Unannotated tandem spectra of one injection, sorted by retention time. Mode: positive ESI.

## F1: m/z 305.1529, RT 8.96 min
m/z 232.0969 (I 12)
m/z 248.1328 (I 8)
m/z 256.0969 (I 10)
m/z 259.1167 (I 10)
m/z 276.0980 (I 6)
m/z 279.9548 (I 5)
m/z 290.1490 (I 11)
m/z 305.1551 (I 100)

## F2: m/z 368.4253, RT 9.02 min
m/z 114.0815 (I 10)
m/z 205.0237 (I 11)
m/z 228.1686 (I 13)
m/z 246.1942 (I 11)
m/z 247.2438 (I 12)
m/z 324.3206 (I 14)
m/z 331.3363 (I 24)
m/z 332.2628 (I 10)
m/z 332.3933 (I 8)
m/z 342.1895 (I 14)
m/z 348.3315 (I 15)
m/z 349.3446 (I 31)
m/z 351.3521 (I 13)
m/z 355.0526 (I 8)
m/z 365.8021 (I 9)
m/z 366.1532 (I 12)
m/z 366.3704 (I 37)
m/z 368.4229 (I 100)

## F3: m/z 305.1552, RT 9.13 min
m/z 238.9029 (I 10)
m/z 241.0936 (I 9)
m/z 246.0849 (I 8)
m/z 271.2483 (I 9)
m/z 276.1674 (I 9)
m/z 287.9713 (I 9)
m/z 290.1456 (I 9)
m/z 305.1556 (I 100)

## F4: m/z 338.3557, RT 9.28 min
m/z 111.0765 (I 27)
m/z 113.1318 (I 31)
m/z 114.1303 (I 48)
m/z 137.1320 (I 42)
m/z 184.8023 (I 31)
m/z 191.1810 (I 26)
m/z 198.1872 (I 26)
m/z 212.1992 (I 37)
m/z 226.2185 (I 48)
m/z 233.2235 (I 30)
m/z 237.2208 (I 39)
m/z 266.2565 (I 35)
m/z 268.2638 (I 31)
m/z 282.2775 (I 29)
m/z 303.2990 (I 64)
m/z 304.3080 (I 27)
m/z 321.3121 (I 100)
m/z 322.3141 (I 84)

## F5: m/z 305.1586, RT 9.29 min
m/z 107.0801 (I 14)
m/z 142.1211 (I 14)
m/z 218.0978 (I 7)
m/z 220.0849 (I 12)
m/z 222.0366 (I 10)
m/z 243.0834 (I 7)
m/z 251.2377 (I 7)
m/z 262.1412 (I 9)
m/z 263.8539 (I 10)
m/z 272.1236 (I 13)
m/z 273.1350 (I 8)
m/z 274.1372 (I 27)
m/z 275.1569 (I 9)
m/z 278.1474 (I 8)
m/z 287.1383 (I 13)
m/z 290.1762 (I 9)
m/z 303.1342 (I 9)
m/z 305.1557 (I 100)

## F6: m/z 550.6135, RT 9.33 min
m/z 114.8901 (I 60)
m/z 243.9524 (I 57)
m/z 248.9166 (I 55)
m/z 252.8734 (I 78)
m/z 260.9190 (I 69)
m/z 297.3310 (I 66)
m/z 298.3391 (I 94)
m/z 299.3490 (I 100)
m/z 324.2633 (I 49)
m/z 346.7890 (I 46)
m/z 471.9804 (I 76)
m/z 481.9968 (I 93)
m/z 511.5430 (I 49)
m/z 513.3980 (I 54)
m/z 534.4380 (I 82)
m/z 538.9488 (I 67)
m/z 547.3942 (I 78)
m/z 548.6000 (I 55)

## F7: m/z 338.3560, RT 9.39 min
m/z 124.1157 (I 12)
m/z 129.1105 (I 11)
m/z 149.1292 (I 12)
m/z 167.1853 (I 14)
m/z 177.1612 (I 11)
m/z 210.1905 (I 11)
m/z 212.1992 (I 21)
m/z 221.1957 (I 10)
m/z 224.2083 (I 11)
m/z 252.2317 (I 11)
m/z 256.2688 (I 10)
m/z 268.2594 (I 10)
m/z 270.2730 (I 12)
m/z 293.1311 (I 11)
m/z 303.3029 (I 38)
m/z 304.3070 (I 22)
m/z 321.3114 (I 100)
m/z 322.3072 (I 10)

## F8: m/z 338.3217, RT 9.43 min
m/z 109.1003 (I 23)
m/z 114.0942 (I 16)
m/z 177.1638 (I 17)
m/z 184.1663 (I 19)
m/z 191.1749 (I 18)
m/z 219.2095 (I 19)
m/z 223.2028 (I 29)
m/z 226.2235 (I 24)
m/z 240.2266 (I 24)
m/z 243.2477 (I 17)
m/z 254.2472 (I 24)
m/z 255.2526 (I 17)
m/z 282.2790 (I 28)
m/z 288.9137 (I 16)
m/z 296.2996 (I 17)
m/z 303.3025 (I 43)
m/z 321.3144 (I 100)
m/z 322.3164 (I 38)

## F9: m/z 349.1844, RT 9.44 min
m/z 215.0947 (I 12)
m/z 224.1457 (I 11)
m/z 248.0544 (I 8)
m/z 277.1068 (I 9)
m/z 347.1895 (I 9)
m/z 347.2410 (I 22)
m/z 347.3114 (I 9)
m/z 349.1826 (I 100)

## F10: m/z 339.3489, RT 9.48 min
m/z 111.1142 (I 20)
m/z 127.1452 (I 19)
m/z 219.2119 (I 20)
m/z 226.2121 (I 19)
m/z 227.2262 (I 20)
m/z 233.1342 (I 21)
m/z 235.2374 (I 21)
m/z 240.2328 (I 21)
m/z 254.2374 (I 22)
m/z 254.2764 (I 22)
m/z 262.2539 (I 21)
m/z 265.2514 (I 21)
m/z 269.2694 (I 19)
m/z 296.2978 (I 20)
m/z 303.3025 (I 100)
m/z 321.3096 (I 86)
m/z 322.3121 (I 34)
m/z 337.2334 (I 20)

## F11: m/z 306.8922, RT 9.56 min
m/z 113.0577 (I 7)
m/z 129.9911 (I 9)
m/z 253.1359 (I 7)
m/z 276.1607 (I 7)
m/z 302.7154 (I 6)
m/z 303.2831 (I 7)
m/z 304.1531 (I 6)
m/z 304.2953 (I 11)
m/z 305.0973 (I 7)
m/z 305.1566 (I 100)
m/z 305.2013 (I 7)
m/z 305.2397 (I 6)
m/z 305.3023 (I 7)

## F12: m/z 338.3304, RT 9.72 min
m/z 98.0662 (I 38)
m/z 114.0910 (I 38)
m/z 153.1583 (I 35)
m/z 177.1691 (I 66)
m/z 184.1756 (I 36)
m/z 184.8915 (I 36)
m/z 199.1852 (I 34)
m/z 207.2023 (I 38)
m/z 226.2110 (I 50)
m/z 233.2253 (I 36)
m/z 236.2451 (I 36)
m/z 241.2264 (I 36)
m/z 255.2446 (I 34)
m/z 268.2661 (I 70)
m/z 303.2991 (I 94)
m/z 304.3006 (I 69)
m/z 321.3149 (I 100)
m/z 322.3129 (I 37)

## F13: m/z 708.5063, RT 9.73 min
m/z 122.0636 (I 12)
m/z 206.1387 (I 11)
m/z 288.8258 (I 11)
m/z 339.2269 (I 9)
m/z 379.7560 (I 11)
m/z 384.1405 (I 10)
m/z 387.1322 (I 9)
m/z 440.2050 (I 13)
m/z 495.2644 (I 31)
m/z 551.3276 (I 28)
m/z 607.3859 (I 43)
m/z 608.3898 (I 21)
m/z 631.7495 (I 12)
m/z 663.4504 (I 100)
m/z 664.4510 (I 68)
m/z 665.4350 (I 12)
m/z 670.4363 (I 13)
m/z 708.5156 (I 17)

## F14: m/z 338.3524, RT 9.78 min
m/z 97.0957 (I 30)
m/z 181.1462 (I 30)
m/z 185.1837 (I 34)
m/z 198.1838 (I 37)
m/z 212.1905 (I 39)
m/z 214.2234 (I 33)
m/z 226.2289 (I 32)
m/z 233.2193 (I 30)
m/z 235.2404 (I 33)
m/z 240.2728 (I 37)
m/z 247.8947 (I 30)
m/z 279.2630 (I 30)
m/z 297.3000 (I 39)
m/z 303.3040 (I 77)
m/z 320.3250 (I 33)
m/z 321.3103 (I 100)
m/z 322.3250 (I 46)
m/z 323.3185 (I 33)

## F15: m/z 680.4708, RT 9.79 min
m/z 316.1526 (I 28)
m/z 327.0755 (I 62)
m/z 329.0909 (I 26)
m/z 383.1470 (I 28)
m/z 439.1975 (I 45)
m/z 440.2143 (I 24)
m/z 445.8735 (I 24)
m/z 495.2590 (I 31)
m/z 496.2625 (I 34)
m/z 551.3243 (I 47)
m/z 552.3336 (I 33)
m/z 607.3870 (I 35)
m/z 608.3928 (I 100)
m/z 632.9248 (I 34)
m/z 663.4456 (I 63)
m/z 663.4944 (I 30)
m/z 664.4564 (I 57)
m/z 678.1832 (I 24)

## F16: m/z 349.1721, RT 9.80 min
m/z 91.9870 (I 67)
m/z 210.1385 (I 81)
m/z 249.2524 (I 64)
m/z 262.1187 (I 63)
m/z 272.9772 (I 63)
m/z 277.1730 (I 61)
m/z 306.2343 (I 61)
m/z 306.2865 (I 91)
m/z 311.3088 (I 59)
m/z 317.2781 (I 64)
m/z 319.2118 (I 67)
m/z 325.0302 (I 61)
m/z 329.8780 (I 80)
m/z 346.1818 (I 69)
m/z 346.2789 (I 75)
m/z 347.1758 (I 100)
m/z 347.2472 (I 70)
m/z 347.3077 (I 58)

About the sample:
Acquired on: maXis
This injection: a blank or control run
Project: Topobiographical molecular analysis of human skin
